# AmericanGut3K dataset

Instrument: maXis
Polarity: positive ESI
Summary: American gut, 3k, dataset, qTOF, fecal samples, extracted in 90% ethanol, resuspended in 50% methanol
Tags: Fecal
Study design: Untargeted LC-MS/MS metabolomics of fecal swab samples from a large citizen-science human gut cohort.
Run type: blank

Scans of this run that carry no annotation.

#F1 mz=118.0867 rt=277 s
"96.514","5"
"118.086","100"

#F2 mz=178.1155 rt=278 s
"79.964","63"
"91.052","67"
"119.051","100"
"120.049","38"
"132.042","46"
"137.959","54"
"147.076","50"
"149.021","63"
"150.014","44"
"150.894","75"

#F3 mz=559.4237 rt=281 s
"79.011","27"
"80.948","26"
"99.078","35"
"115.076","28"
"117.092","62"
"167.014","33"
"175.133","79"
"176.138","29"
"233.171","43"
"234.175","24"
"236.066","21"
"248.932","24"
"265.105","22"
"291.217","25"
"291.288","37"
"303.362","40"
"346.754","33"
"349.266","33"
"351.212","21"
"360.802","20"
"376.205","25"
"397.017","42"
"414.754","35"
"425.316","24"
"433.881","20"
"434.915","20"
"450.766","28"
"459.916","42"
"489.933","29"
"498.975","38"
"513.984","37"
"517.230","31"
"538.933","44"
"541.391","100"
"542.396","25"
"559.427","85"

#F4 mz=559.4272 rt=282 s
"101.096","38"
"117.089","35"
"123.089","22"
"175.130","68"
"176.137","24"
"181.068","27"
"185.104","31"
"233.169","14"
"241.074","13"
"275.003","11"
"287.154","22"
"292.218","12"
"315.005","21"
"367.258","13"
"383.160","17"
"391.849","14"
"411.126","16"
"420.891","17"
"456.002","20"
"463.157","17"
"473.740","14"
"481.333","20"
"517.256","18"
"530.083","21"
"533.697","13"
"536.002","16"
"537.016","13"
"541.396","100"
"542.403","31"
"543.390","15"
"557.033","15"

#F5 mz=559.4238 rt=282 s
"99.084","43"
"117.089","52"
"133.085","33"
"133.959","21"
"159.073","21"
"176.133","29"
"178.122","35"
"186.919","30"
"215.143","25"
"233.183","47"
"234.175","40"
"240.872","32"
"291.204","43"
"330.093","29"
"346.062","29"
"364.898","21"
"365.726","23"
"388.931","36"
"425.319","22"
"427.323","22"
"430.851","23"
"434.871","29"
"434.984","24"
"476.139","23"
"479.201","33"
"484.333","26"
"485.736","32"
"496.011","22"
"502.009","29"
"511.996","34"
"515.272","37"
"534.347","25"
"535.753","33"
"541.389","100"
"542.389","27"
"559.417","42"

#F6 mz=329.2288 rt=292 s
"107.082","9"
"121.065","5"
"136.065","5"
"140.076","7"
"196.909","5"
"204.992","6"
"209.003","5"
"229.094","8"
"236.915","6"
"256.118","6"
"266.053","10"
"268.835","6"
"276.144","9"
"287.022","8"
"313.112","7"
"325.090","9"
"329.226","100"

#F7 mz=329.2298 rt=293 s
"98.985","12"
"105.068","7"
"174.981","10"
"176.047","6"
"197.127","8"
"220.878","5"
"251.172","8"
"253.001","9"
"253.176","8"
"255.067","6"
"261.867","9"
"284.872","9"
"299.006","11"
"299.213","7"
"306.974","6"
"321.201","11"
"327.008","6"
"329.230","100"

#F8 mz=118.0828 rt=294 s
"117.069","6"
"118.062","14"
"118.085","100"

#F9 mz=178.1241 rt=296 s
"91.052","8"
"118.917","7"
"119.048","30"
"149.011","7"
"156.927","8"
"174.867","6"
"178.121","100"

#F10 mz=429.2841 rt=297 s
"134.013","11"
"156.150","9"
"157.008","11"
"241.003","7"
"245.044","9"
"251.201","7"
"269.022","7"
"271.880","8"
"293.172","7"
"342.846","7"
"384.192","7"
"389.151","8"
"389.201","13"
"398.997","15"
"401.105","6"
"411.350","9"
"429.279","100"

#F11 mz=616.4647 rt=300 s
"117.091","58"
"167.942","24"
"175.133","28"
"208.925","37"
"212.918","32"
"225.933","28"
"227.927","36"
"229.914","23"
"232.924","51"
"241.944","46"
"243.941","29"
"244.918","26"
"245.936","51"
"247.931","51"
"252.921","30"
"265.941","33"
"267.942","91"
"269.937","30"
"272.939","25"
"287.939","34"
"288.930","39"
"291.213","44"
"309.951","31"
"312.929","31"
"331.954","54"
"332.941","29"
"349.969","51"
"351.961","38"
"353.954","36"
"393.970","39"
"415.972","30"
"455.989","32"
"475.991","41"
"477.989","38"
"540.005","100"
"558.009","25"

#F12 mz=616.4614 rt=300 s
"117.088","55"
"167.937","31"
"185.948","22"
"204.971","23"
"206.969","21"
"210.917","18"
"225.927","32"
"226.913","24"
"227.924","23"
"233.176","28"
"241.944","21"
"243.939","39"
"245.938","100"
"246.918","27"
"247.928","18"
"267.940","46"
"269.933","41"
"274.931","23"
"287.939","38"
"288.931","22"
"289.942","39"
"290.928","23"
"291.954","18"
"311.957","21"
"329.952","22"
"331.952","33"
"333.950","21"
"391.986","21"
"393.971","67"
"395.958","19"
"455.991","22"
"457.983","19"
"477.993","66"
"540.003","27"
"558.014","37"
"599.443","39"

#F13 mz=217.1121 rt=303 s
"74.929","91"
"115.997","91"
"128.061","94"
"129.063","73"
"150.074","48"
"154.932","100"
"178.079","55"

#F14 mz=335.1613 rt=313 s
"91.053","6"
"107.086","6"
"168.068","13"
"176.096","4"
"189.004","5"
"204.108","8"
"209.118","4"
"210.138","5"
"220.918","5"
"249.161","4"
"252.243","9"
"259.128","8"
"261.189","8"
"277.159","5"
"305.155","10"
"318.089","5"
"318.155","4"
"331.216","7"
"333.147","5"
"335.159","100"

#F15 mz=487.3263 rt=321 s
"141.023","10"
"161.006","7"
"193.134","7"
"254.981","8"
"266.967","6"
"288.004","12"
"299.243","9"
"326.111","6"
"332.872","7"
"335.184","7"
"338.847","8"
"343.225","11"
"349.136","6"
"355.215","8"
"369.019","7"
"369.063","7"
"383.770","6"
"442.755","6"
"449.053","9"
"462.519","8"
"484.734","8"
"485.226","6"
"487.325","100"

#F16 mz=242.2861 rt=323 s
"128.891","7"
"158.908","11"
"217.096","6"
"225.082","8"
"242.285","100"

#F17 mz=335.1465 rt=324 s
"93.042","52"
"113.091","59"
"140.100","46"
"154.047","57"
"176.896","61"
"189.055","67"
"242.176","100"
"244.078","37"
"250.940","39"
"277.003","48"
"309.130","50"
"325.099","41"

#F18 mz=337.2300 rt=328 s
"89.059","7"
"117.066","6"
"123.114","8"
"147.114","9"
"172.082","6"
"174.059","9"
"181.006","8"
"186.848","7"
"207.130","8"
"250.933","7"
"251.126","5"
"257.132","6"
"265.131","7"
"275.119","5"
"277.217","5"
"287.080","6"
"291.005","9"
"294.036","5"
"307.158","6"
"309.879","6"
"313.038","6"
"315.069","4"
"317.094","7"
"331.217","8"
"335.117","10"
"335.161","100"
"335.206","6"
"337.233","35"

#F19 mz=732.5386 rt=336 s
"98.066","9"
"117.091","26"
"154.106","11"
"201.090","10"
"231.159","15"
"233.180","14"
"268.245","14"
"309.227","15"
"342.113","9"
"366.717","10"
"407.289","13"
"422.057","9"
"436.979","11"
"495.281","14"
"496.053","10"
"501.357","9"
"581.057","9"
"607.037","14"
"611.235","7"
"613.947","11"
"614.943","15"
"668.029","9"
"668.795","8"
"670.924","13"
"673.742","15"
"677.394","8"
"715.367","8"
"715.502","7"
"715.548","22"
"731.009","9"
"732.545","100"

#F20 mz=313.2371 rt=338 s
"81.068","13"
"103.056","6"
"115.076","9"
"117.066","7"
"119.052","8"
"131.083","10"
"174.985","7"
"213.130","10"
"235.208","7"
"256.829","5"
"263.179","6"
"265.850","5"
"267.236","16"
"272.939","12"
"274.935","6"
"275.094","5"
"295.263","7"
"313.233","100"

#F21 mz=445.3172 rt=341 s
"102.124","10"
"117.096","9"
"161.094","8"
"189.088","7"
"205.192","6"
"284.909","9"
"297.824","6"
"298.815","6"
"311.299","9"
"324.772","10"
"328.824","6"
"334.983","10"
"340.909","13"
"353.018","6"
"382.809","6"
"405.215","5"
"430.098","7"
"443.017","5"
"443.300","7"
"445.314","100"

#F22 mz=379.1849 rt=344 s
"115.960","5"
"123.114","6"
"155.086","5"
"155.115","7"
"178.056","6"
"197.057","8"
"215.925","9"
"231.145","5"
"335.850","5"
"341.166","10"
"350.192","6"
"356.021","5"
"379.190","100"

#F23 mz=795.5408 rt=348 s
"117.091","4"
"184.074","4"
"351.022","4"
"389.758","3"
"401.015","4"
"444.229","4"
"450.789","5"
"482.207","5"
"498.748","6"
"502.825","5"
"506.379","4"
"519.971","4"
"536.539","6"
"567.034","5"
"637.970","3"
"642.907","4"
"661.024","4"
"661.247","5"
"695.250","4"
"697.058","3"
"725.834","4"
"734.991","6"
"738.970","3"
"751.057","4"
"752.970","4"
"755.842","3"
"792.563","5"
"795.544","100"

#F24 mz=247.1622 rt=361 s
"107.057","7"
"124.086","100"
"125.094","18"
"148.087","15"
"148.961","11"
"165.111","6"
"175.034","6"
"191.106","12"
"202.877","9"
"211.865","12"
"212.147","24"
"212.756","6"
"213.054","8"
"221.149","18"

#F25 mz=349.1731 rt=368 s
"80.948","77"
"96.079","100"
"153.073","74"
"179.003","66"
"195.150","74"
"225.187","69"
"227.196","63"
"234.932","54"
"261.958","86"
"267.229","89"
"271.133","77"
"273.131","66"
"277.279","89"
"306.859","97"
"312.254","57"
"315.819","46"
"347.130","74"
"347.187","91"

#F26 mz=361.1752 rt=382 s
"155.104","7"
"155.138","7"
"174.115","7"
"239.160","5"
"268.268","11"
"283.168","6"
"301.969","6"
"303.144","7"
"310.135","7"
"314.870","8"
"324.689","11"
"341.286","8"
"359.258","8"
"359.367","6"
"361.176","100"

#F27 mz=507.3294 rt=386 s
"115.957","5"
"164.932","5"
"289.152","6"
"333.221","6"
"358.183","6"
"369.356","13"
"394.010","7"
"401.125","6"
"421.246","13"
"488.350","6"
"505.139","7"
"505.267","5"
"505.329","5"
"507.323","100"

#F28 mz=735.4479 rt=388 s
"134.986","8"
"140.070","10"
"229.135","13"
"239.229","8"
"307.151","7"
"341.224","6"
"377.879","7"
"383.138","7"
"397.034","10"
"453.990","7"
"543.843","9"
"631.408","16"
"648.166","5"
"661.218","8"
"672.179","9"
"685.156","6"
"689.427","19"
"717.449","6"
"730.428","7"
"732.448","9"
"732.496","10"
"733.871","6"
"735.453","100"

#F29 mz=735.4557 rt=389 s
"164.927","5"
"168.076","8"
"190.114","12"
"216.138","9"
"241.068","9"
"277.070","8"
"403.194","11"
"408.187","6"
"426.950","11"
"437.186","10"
"543.219","7"
"579.174","6"
"585.403","7"
"591.668","6"
"593.194","9"
"603.555","6"
"631.397","17"
"687.317","6"
"689.452","16"
"690.432","12"
"691.456","8"
"698.448","7"
"710.022","6"
"712.865","6"
"714.543","8"
"733.485","7"
"735.449","100"

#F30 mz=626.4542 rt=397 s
"541.004","10"
"622.033","5"
"623.031","100"
"624.029","29"
"626.460","5"
